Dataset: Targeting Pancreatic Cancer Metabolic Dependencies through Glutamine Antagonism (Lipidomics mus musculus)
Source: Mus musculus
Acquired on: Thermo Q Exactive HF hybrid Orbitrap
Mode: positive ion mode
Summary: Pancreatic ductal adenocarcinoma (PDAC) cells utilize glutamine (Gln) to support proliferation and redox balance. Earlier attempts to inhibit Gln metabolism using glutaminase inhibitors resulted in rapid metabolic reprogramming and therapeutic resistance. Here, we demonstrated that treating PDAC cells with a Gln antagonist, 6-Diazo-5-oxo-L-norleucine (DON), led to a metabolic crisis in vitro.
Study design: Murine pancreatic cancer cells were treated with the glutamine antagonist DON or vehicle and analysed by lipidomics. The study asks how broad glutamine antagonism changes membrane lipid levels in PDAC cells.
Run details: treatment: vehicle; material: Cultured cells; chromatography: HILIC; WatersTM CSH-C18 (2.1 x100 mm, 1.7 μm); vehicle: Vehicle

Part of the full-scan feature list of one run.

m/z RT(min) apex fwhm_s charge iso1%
798.5990 13.69 1.5e5 23 1 59
661.5165 13.69 6.7e4 10 1 36
853.4680 13.69 5.1e4 10 - -
738.5421 13.69 4.1e4 7 - -
376.2090 13.69 2.7e4 36 - -
626.2155 13.69 2.5e4 14 - -
389.3731 13.69 1.4e4 14 - -
856.5819 13.71 1.8e5 6 1 40
806.5664 13.71 1.8e5 6 1 46
860.6161 13.71 1.7e5 7 1 58
563.5392 13.71 8.5e4 8 1 42
678.5439 13.71 8.0e4 10 1 37
780.5893 13.71 7.8e4 7 - -
891.5441 13.71 4.3e4 10 - -
552.1965 13.71 4.1e4 74 - -
842.6377 13.71 4.0e4 6 1 64
429.0884 13.71 2.5e4 39 - -
465.3182 13.71 1.4e4 10 - -
816.5729 13.73 1.9e5 5 1 54
794.5066 13.73 1.8e5 7 1 57
716.5591 13.73 1.4e5 6 1 49
683.4982 13.73 4.7e4 8 1 33
762.5430 13.73 4.0e4 6 - -
790.5359 13.73 3.8e4 6 - -
353.2658 13.73 2.3e4 15 - -
414.2307 13.73 2.1e4 40 - -
470.4564 13.73 1.4e4 8 - -
742.5753 13.76 1.5e5 7 - -
851.5490 13.76 9.2e4 7 - -
780.5567 13.76 6.4e4 9 - -
879.4845 13.76 4.6e4 5 - -
752.5201 13.76 4.6e4 7 - -
381.2971 13.76 3.9e4 35 - -
479.3264 13.76 3.9e4 49 - -
474.2678 13.76 2.6e4 41 - -
687.5321 13.76 2.6e4 7 - -
500.3217 13.76 2.6e4 30 - -
824.5306 13.76 2.1e4 5 - -
355.1487 13.76 1.8e4 12 - -
556.4413 13.76 1.7e4 6 - -
